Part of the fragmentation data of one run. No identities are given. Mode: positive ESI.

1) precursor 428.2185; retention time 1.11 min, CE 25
[116.0528, 207] [172.1150, 392] [428.2194, 1000]

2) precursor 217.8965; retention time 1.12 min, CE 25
[85.0289, 614] [88.0759, 424] [106.0860, 601] [153.9367, 535] [156.0731, 642] [159.0648, 350] [174.0835, 570] [200.2005, 1000] [201.0755, 267] [201.1117, 523]

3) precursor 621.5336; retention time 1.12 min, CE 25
[621.5336, 1000]

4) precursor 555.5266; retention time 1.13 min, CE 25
[256.2630, 111] [281.2632, 45] [282.2593, 1000] [555.5261, 878]

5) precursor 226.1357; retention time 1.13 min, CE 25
[90.9770, 63] [166.0648, 184] [167.0683, 264] [183.0907, 312] [184.0947, 1000] [211.1224, 418]

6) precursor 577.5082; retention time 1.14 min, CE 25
[577.5076, 1000]

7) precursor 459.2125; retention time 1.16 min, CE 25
[80.9480, 7] [90.9771, 5] [133.0858, 6] [135.0022, 7] [317.1342, 16] [333.1084, 39] [347.1442, 6] [387.1784, 8] [403.2027, 25] [459.2132, 1000]

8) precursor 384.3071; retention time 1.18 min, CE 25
[384.3071, 1000]

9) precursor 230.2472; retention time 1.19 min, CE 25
[212.2370, 24] [230.2473, 1000]

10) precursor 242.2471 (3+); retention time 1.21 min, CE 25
[88.0760, 332] [106.9507, 22] [225.1841, 15] [242.2472, 1000]

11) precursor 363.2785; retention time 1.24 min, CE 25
[90.9769, 14] [91.0546, 10] [96.9219, 8] [158.9638, 10] [164.9204, 8] [186.1273, 77] [257.2663, 16] [294.8780, 9] [301.2922, 43] [363.2785, 1000]

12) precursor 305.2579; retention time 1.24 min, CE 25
[91.0546, 504] [92.0578, 246] [176.0653, 69] [212.2367, 348] [213.2402, 685] [305.2597, 1000]

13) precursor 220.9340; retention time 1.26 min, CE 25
[90.9769, 1000] [161.0956, 44] [165.0543, 97] [179.1059, 52]

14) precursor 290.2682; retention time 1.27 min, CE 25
[90.9769, 6] [118.0863, 9] [122.0812, 34] [228.2302, 8] [242.2475, 95] [272.2565, 9] [290.2674, 1000]

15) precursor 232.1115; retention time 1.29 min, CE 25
[96.9221, 6] [164.0289, 5] [173.0805, 9] [190.1257, 21] [232.1115, 1000]

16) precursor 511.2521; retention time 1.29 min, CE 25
[80.9481, 32] [90.9773, 29] [201.0599, 26] [225.1387, 48] [226.1461, 33] [317.0983, 39] [319.1144, 20] [359.1440, 182] [419.2240, 102] [511.2527, 1000]

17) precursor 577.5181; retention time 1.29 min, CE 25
[81.0702, 149] [83.0857, 163] [85.1013, 113] [95.0857, 277] [97.1011, 111] [109.1010, 108] [123.1164, 74] [239.2354, 79] [265.2521, 82] [577.5142, 1000]

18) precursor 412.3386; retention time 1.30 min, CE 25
[371.1633, 7] [412.3385, 1000]

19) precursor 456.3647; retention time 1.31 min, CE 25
[184.0730, 15] [456.3651, 1000]

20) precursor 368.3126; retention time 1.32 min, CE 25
[368.3125, 1000]

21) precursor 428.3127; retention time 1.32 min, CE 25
[76.9638, 25] [80.9478, 27] [90.9766, 66] [109.9393, 22] [152.9023, 23] [172.1151, 46] [220.9337, 33] [232.1132, 24] [359.0266, 62] [428.3128, 1000]

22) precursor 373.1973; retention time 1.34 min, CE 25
[85.0288, 1000] [86.0321, 226] [212.2087, 65] [245.0782, 42] [313.2369, 40] [314.2400, 272] [373.1994, 498]

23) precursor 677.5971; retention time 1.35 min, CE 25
[216.2172, 6] [677.5965, 1000]

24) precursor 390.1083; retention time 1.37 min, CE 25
[284.2945, 378] [328.3204, 1000] [390.1085, 506]

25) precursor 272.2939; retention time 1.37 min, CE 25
[90.9769, 12] [91.0546, 11] [254.2472, 211] [272.2934, 1000]

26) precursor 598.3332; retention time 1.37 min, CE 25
[184.0730, 1000] [185.0768, 62] [222.0886, 94] [268.0945, 61] [282.1093, 45] [340.1148, 55]

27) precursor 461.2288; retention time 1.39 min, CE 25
[80.9480, 20] [90.9767, 19] [194.9355, 12] [301.1407, 15] [301.8508, 13] [309.1667, 11] [324.8922, 75] [329.2578, 33] [392.8814, 18] [461.2297, 1000]

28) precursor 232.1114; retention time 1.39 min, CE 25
[96.9221, 5] [173.0806, 11] [190.1268, 7] [232.1116, 1000]

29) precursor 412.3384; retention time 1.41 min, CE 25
[371.1623, 13] [412.3387, 1000]

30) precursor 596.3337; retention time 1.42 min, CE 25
[184.0730, 1000]

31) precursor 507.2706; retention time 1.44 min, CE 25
[104.1073, 12] [146.9816, 23] [184.0732, 22] [219.0899, 6] [335.1166, 11] [349.0952, 9] [367.1059, 8] [383.2550, 8] [461.2212, 9] [507.2711, 1000]

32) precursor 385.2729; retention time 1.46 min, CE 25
[79.0547, 347] [81.0703, 322] [91.0546, 319] [93.0702, 392] [95.0859, 233] [105.0701, 276] [117.0699, 191] [119.0856, 280] [131.0854, 216] [385.2711, 1000]

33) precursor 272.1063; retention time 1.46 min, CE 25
[254.2475, 29] [272.1063, 1000]

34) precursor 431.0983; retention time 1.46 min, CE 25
[301.1406, 1000]

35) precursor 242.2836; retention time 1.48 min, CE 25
[88.0758, 5] [123.0803, 6] [141.9583, 5] [159.9689, 5] [201.2037, 16] [242.2835, 1000]

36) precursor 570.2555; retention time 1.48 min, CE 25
[104.1072, 271] [105.1105, 69] [167.9795, 102] [184.0729, 1000] [185.0765, 91] [186.0776, 55] [509.2032, 418] [552.3363, 63] [570.2537, 357]

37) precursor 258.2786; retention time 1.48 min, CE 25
[240.2681, 16] [258.2785, 1000]

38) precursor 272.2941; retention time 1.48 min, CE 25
[85.1014, 10] [90.9773, 10] [254.2474, 47] [272.2939, 1000]

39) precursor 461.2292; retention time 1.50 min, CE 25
[89.8642, 15] [90.9762, 18] [243.7717, 15] [324.8942, 28] [452.1978, 20] [461.2284, 1000]

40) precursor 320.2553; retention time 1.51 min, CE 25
[213.8323, 8] [320.2556, 1000]

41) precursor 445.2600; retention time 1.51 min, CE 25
[167.1039, 12] [171.0046, 13] [185.1146, 56] [189.0154, 27] [301.1404, 78] [333.1301, 83] [445.2548, 1000]

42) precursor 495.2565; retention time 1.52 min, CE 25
[104.1071, 720] [105.1105, 191] [166.0681, 160] [184.0729, 1000] [185.0764, 270] [227.0631, 522] [269.1100, 410] [328.1800, 222] [477.3162, 174] [495.2541, 233]

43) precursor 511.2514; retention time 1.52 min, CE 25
[184.0731, 19] [201.0601, 27] [225.1380, 61] [226.1463, 29] [317.0975, 43] [319.1138, 21] [359.1440, 217] [419.2222, 43] [451.1929, 18] [511.2522, 1000]

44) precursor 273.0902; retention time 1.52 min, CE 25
[90.9769, 11] [255.2506, 6] [273.0888, 1000]

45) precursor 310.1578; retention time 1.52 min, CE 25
[265.2521, 6] [310.1581, 1000]

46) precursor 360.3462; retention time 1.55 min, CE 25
[88.0219, 151] [116.0528, 1000] [117.0568, 110] [118.0486, 59] [229.9724, 135] [230.9750, 65] [231.9703, 335] [254.9867, 44] [298.3101, 95] [360.3463, 966]

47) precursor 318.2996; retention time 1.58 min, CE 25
[122.0813, 12] [256.2629, 79] [263.0461, 13] [270.2786, 40] [300.2893, 15] [318.2973, 1000]

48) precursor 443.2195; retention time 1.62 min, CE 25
[90.9768, 49] [165.0883, 48] [171.0053, 84] [183.0990, 150] [189.0154, 236] [259.0556, 56] [301.1404, 1000] [331.1143, 392] [371.1817, 469]

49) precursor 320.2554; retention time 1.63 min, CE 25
[320.2552, 1000]

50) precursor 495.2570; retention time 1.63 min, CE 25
[104.1072, 710] [105.1106, 184] [166.0683, 312] [184.0730, 997] [185.0766, 260] [227.0632, 1000] [269.1103, 880] [328.1800, 444] [477.3168, 167] [495.2554, 526]

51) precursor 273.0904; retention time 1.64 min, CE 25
[90.9770, 65] [145.1005, 6] [146.9113, 6] [164.9222, 11] [178.9018, 6] [189.1115, 8] [204.9552, 12] [255.2504, 18] [255.2831, 6] [273.0901, 1000]

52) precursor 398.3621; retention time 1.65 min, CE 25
[85.0288, 156] [88.0761, 20] [237.2207, 7] [262.0112, 7] [336.3253, 115] [339.2526, 25] [380.3512, 11] [398.3670, 1000]

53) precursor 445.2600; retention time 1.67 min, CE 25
[90.9770, 11] [167.1039, 6] [171.0055, 10] [185.1151, 30] [189.0159, 24] [301.1407, 57] [333.1300, 105] [359.0290, 6] [445.2548, 1000]

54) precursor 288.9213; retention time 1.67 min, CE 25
[90.9769, 1000] [220.9341, 597]

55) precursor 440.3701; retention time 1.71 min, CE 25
[440.3698, 1000]

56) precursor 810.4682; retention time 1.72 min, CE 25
[184.0729, 1000] [810.4683, 227]

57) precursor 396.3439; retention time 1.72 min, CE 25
[396.3437, 1000]

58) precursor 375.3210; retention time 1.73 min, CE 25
[312.3251, 109] [313.3285, 1000] [357.3566, 98]

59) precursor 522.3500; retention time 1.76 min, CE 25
[184.0729, 1000] [522.3529, 48]

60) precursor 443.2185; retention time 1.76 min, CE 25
[90.9769, 109] [158.9636, 43] [215.1612, 27] [220.9342, 24] [238.9068, 24] [301.1403, 95] [331.1131, 46] [356.2065, 39] [402.2144, 20] [443.2228, 1000]

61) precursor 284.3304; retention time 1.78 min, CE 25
[284.2918, 96] [284.3302, 1000]

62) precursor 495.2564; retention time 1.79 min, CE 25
[88.1124, 94] [211.1353, 66] [227.0632, 1000] [269.1103, 124] [495.2586, 44]

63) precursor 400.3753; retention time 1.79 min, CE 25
[85.0288, 1000] [239.2365, 70] [341.2681, 247]

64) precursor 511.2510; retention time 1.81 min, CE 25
[185.0838, 29] [225.1382, 33] [226.0554, 28] [226.1459, 34] [284.1209, 30] [317.0975, 40] [359.1442, 147] [376.1678, 31] [419.2219, 290] [511.2519, 1000]

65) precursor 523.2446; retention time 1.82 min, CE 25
[184.0730, 904] [185.0765, 208] [523.2448, 1000]

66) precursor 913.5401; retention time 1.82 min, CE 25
[429.2601, 160] [507.2709, 1000]

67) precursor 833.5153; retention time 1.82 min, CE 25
[104.1073, 131] [214.1209, 63] [299.0601, 62] [300.0616, 47] [355.0707, 80] [356.0685, 56] [427.2450, 1000] [429.2604, 351] [650.3917, 119] [774.3788, 103]

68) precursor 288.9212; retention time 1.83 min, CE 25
[90.9769, 1000] [220.9341, 547]

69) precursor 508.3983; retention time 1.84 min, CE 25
[102.1279, 1000] [104.1072, 263] [184.0729, 389]

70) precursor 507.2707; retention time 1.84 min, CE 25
[359.1817, 7] [507.2705, 1000]

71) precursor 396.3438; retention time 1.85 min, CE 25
[216.1175, 5] [396.3438, 1000]

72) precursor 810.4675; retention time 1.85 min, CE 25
[104.1071, 59] [184.0729, 1000] [810.4680, 220]

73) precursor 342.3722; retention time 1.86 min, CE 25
[85.0288, 73] [86.0320, 19] [282.2791, 21] [301.1397, 9] [342.3721, 1000]

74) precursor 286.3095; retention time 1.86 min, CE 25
[141.1269, 5] [233.1888, 5] [251.2001, 35] [268.2988, 15] [269.2105, 25] [286.3095, 1000]

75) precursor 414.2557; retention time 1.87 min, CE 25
[90.9770, 10] [150.0909, 16] [166.0674, 8] [213.8673, 8] [220.9339, 9] [225.1379, 28] [226.1457, 31] [231.1850, 19] [344.9757, 9] [414.2564, 1000]

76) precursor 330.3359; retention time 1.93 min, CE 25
[312.3242, 8] [330.3357, 1000]

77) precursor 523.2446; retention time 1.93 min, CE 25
[104.1071, 696] [105.1105, 157] [184.0729, 1000] [185.0765, 242] [505.3472, 192] [523.2457, 224]

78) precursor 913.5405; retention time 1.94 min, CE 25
[104.1072, 47] [429.2602, 412] [507.2709, 1000]

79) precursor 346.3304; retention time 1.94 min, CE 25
[80.9484, 8] [122.0811, 24] [214.0402, 6] [284.2941, 24] [298.3100, 69] [328.3213, 9] [346.3308, 1000]

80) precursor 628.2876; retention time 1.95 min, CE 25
[86.0968, 53] [203.0076, 346] [206.0548, 46] [262.0810, 496] [290.0067, 77] [525.1892, 1000] [526.2596, 57] [560.3011, 85] [587.1591, 76] [628.2888, 194]

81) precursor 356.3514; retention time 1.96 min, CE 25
[338.3403, 11] [356.3512, 1000]

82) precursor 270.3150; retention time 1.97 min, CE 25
[95.0858, 5] [252.2036, 15] [270.3147, 1000]

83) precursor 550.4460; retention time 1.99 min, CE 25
[184.0729, 1000] [550.4462, 147]

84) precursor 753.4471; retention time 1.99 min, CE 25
[104.1071, 60] [184.0729, 1000] [675.4676, 103] [753.4460, 73]

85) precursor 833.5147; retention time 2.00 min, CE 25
[104.1071, 101] [301.1403, 272] [355.0692, 51] [427.2448, 1000] [429.2609, 174]

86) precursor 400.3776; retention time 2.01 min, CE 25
[85.0288, 173] [239.2364, 11] [338.3409, 110] [341.2682, 43] [382.3657, 9] [400.3830, 1000]

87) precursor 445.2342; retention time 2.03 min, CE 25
[163.0142, 17] [309.2774, 17] [316.8711, 19] [383.3694, 34] [445.2326, 1000]

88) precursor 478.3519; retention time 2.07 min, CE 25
[86.0965, 931] [90.9769, 629] [104.1073, 499] [133.0864, 551] [178.0329, 387] [184.0719, 596] [194.9349, 429] [262.9228, 774] [419.2585, 523] [435.2378, 1000]

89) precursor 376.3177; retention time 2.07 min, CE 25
[90.9770, 10] [214.2340, 6] [376.3174, 1000]

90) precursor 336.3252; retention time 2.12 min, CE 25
[81.0702, 267] [83.0860, 197] [89.0600, 187] [95.0858, 378] [97.1015, 254] [109.1013, 268] [151.0964, 226] [301.2884, 415] [319.2995, 842] [336.3298, 1000]

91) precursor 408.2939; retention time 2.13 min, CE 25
[126.0370, 369] [149.0231, 82] [150.0263, 40] [408.2911, 1000]

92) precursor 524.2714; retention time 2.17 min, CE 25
[104.1072, 248] [105.1104, 55] [167.9794, 239] [184.0729, 321] [185.0764, 103] [186.0773, 69] [463.2186, 1000] [506.3519, 72] [524.2680, 821]

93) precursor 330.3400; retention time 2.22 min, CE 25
[88.0758, 6] [90.9767, 9] [132.9868, 8] [220.9338, 9] [248.9001, 16] [262.0103, 11] [266.9104, 10] [268.2630, 16] [312.3202, 28] [330.3358, 1000]

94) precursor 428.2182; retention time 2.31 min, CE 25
[90.9770, 66] [116.0529, 452] [172.1152, 872] [220.9331, 47] [362.2554, 45] [372.1518, 44] [385.1606, 48] [386.1687, 35] [386.2470, 41] [428.2157, 1000]

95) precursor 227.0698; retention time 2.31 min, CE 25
[84.9601, 310] [90.9770, 1000] [125.9863, 144] [143.9966, 239] [158.9639, 164] [163.0275, 71] [167.0126, 56] [169.0883, 119] [184.0993, 116] [212.1262, 73]

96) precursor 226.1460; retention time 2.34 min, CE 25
[90.9769, 183] [143.9587, 16] [158.9638, 32] [161.9693, 77] [184.9851, 23] [211.1225, 324] [226.1457, 1000]

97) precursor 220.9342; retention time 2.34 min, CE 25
[90.9769, 1000]

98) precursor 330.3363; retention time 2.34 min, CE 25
[80.9484, 9] [90.9770, 21] [132.9868, 15] [200.0399, 9] [220.9340, 19] [248.8996, 26] [262.0104, 16] [266.9099, 10] [312.3248, 21] [330.3360, 1000]

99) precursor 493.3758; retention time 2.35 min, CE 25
[184.0730, 1000] [220.9341, 47] [288.9213, 62]

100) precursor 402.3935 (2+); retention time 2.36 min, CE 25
[90.9771, 18] [125.0963, 6] [150.1114, 16] [172.1147, 9] [220.9345, 18] [288.9219, 11] [294.8797, 19] [334.9158, 17] [402.3933, 1000]

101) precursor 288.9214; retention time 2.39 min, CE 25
[90.9769, 1000] [220.9340, 595]

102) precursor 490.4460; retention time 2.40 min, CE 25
[90.9769, 24] [172.1148, 23] [227.0631, 203] [301.0822, 30] [340.3576, 23] [370.2132, 40] [384.3819, 124] [428.4089, 68] [447.2465, 74] [490.4455, 1000]

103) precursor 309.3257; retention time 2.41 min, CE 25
[90.9770, 28] [291.1942, 7] [309.3257, 1000]

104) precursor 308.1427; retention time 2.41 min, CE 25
[90.9770, 54] [308.1426, 1000]

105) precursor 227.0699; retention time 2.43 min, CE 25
[84.9600, 282] [90.9769, 1000] [125.9860, 160] [143.9966, 223] [158.9637, 188] [163.0273, 63] [167.0125, 55] [169.0883, 145] [184.0991, 100] [212.1258, 342]

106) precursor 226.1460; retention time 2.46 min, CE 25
[90.9770, 79] [158.9638, 16] [161.9694, 26] [211.1225, 318] [226.1458, 1000]

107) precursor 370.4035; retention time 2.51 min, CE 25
[89.0598, 10] [90.9769, 33] [133.0849, 7] [164.9200, 6] [220.9344, 20] [370.4035, 1000]

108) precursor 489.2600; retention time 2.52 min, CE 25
[80.9478, 9] [90.9771, 29] [159.9152, 6] [216.9221, 7] [282.9039, 7] [294.8780, 8] [341.1702, 17] [418.9946, 17] [431.2297, 20] [489.2604, 1000]

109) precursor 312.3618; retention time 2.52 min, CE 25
[81.0702, 11] [90.9770, 20] [164.9195, 17] [247.9026, 12] [248.9006, 12] [265.9131, 12] [266.9094, 13] [277.2155, 19] [295.2245, 15] [312.3615, 1000]

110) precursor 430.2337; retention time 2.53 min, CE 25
[90.9769, 122] [116.0527, 103] [158.9644, 79] [172.1152, 200] [226.1460, 1000] [226.9525, 107] [294.8775, 103] [302.1448, 74] [360.0298, 47] [387.8472, 44]

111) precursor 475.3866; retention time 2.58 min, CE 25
[194.1148, 1000] [432.2534, 49]

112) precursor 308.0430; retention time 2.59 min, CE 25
[90.9770, 97] [170.0996, 87] [176.9666, 41] [202.0715, 92] [204.0872, 582] [284.0191, 111] [285.0271, 1000] [308.0429, 326]

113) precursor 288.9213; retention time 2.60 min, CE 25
[90.9769, 1000] [220.9341, 580]

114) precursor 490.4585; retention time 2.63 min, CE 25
[90.9767, 19] [140.1432, 78] [351.3222, 295] [377.3371, 61] [432.2344, 21] [490.4579, 1000]

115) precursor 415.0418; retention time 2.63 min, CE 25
[88.0219, 20] [116.0529, 285] [119.0855, 13] [128.1432, 47] [172.1150, 236] [229.9724, 136] [284.0193, 21] [286.0350, 37] [415.0414, 1000]

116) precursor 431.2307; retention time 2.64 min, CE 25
[90.9770, 43] [120.0030, 58] [158.9636, 26] [205.9854, 546] [226.9509, 49] [294.8776, 26] [385.2426, 76] [431.2296, 1000]

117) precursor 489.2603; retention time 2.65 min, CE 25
[80.9479, 14] [90.9768, 40] [158.9631, 10] [205.9849, 11] [210.1843, 23] [213.7894, 29] [341.1702, 20] [418.9915, 25] [431.2303, 90] [489.2600, 1000]

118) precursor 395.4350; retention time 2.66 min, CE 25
[83.0858, 7] [85.0285, 12] [90.9769, 10] [95.0854, 8] [111.1162, 6] [114.0916, 9] [123.1162, 6] [131.1176, 17] [301.8487, 6] [395.4351, 1000]

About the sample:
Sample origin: Homo sapiens
Acquired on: ABI Sciex 6600 TripleTOF
Sample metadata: strain: PLC/PRF/5 (PLC) hepatocellular carcinoma cell line; genotype: wild type; material: Cultured cells; chromatography: HILIC; ACQUITY UPLC BEH Amide (100 x 2.1mm,1.7um)
Title: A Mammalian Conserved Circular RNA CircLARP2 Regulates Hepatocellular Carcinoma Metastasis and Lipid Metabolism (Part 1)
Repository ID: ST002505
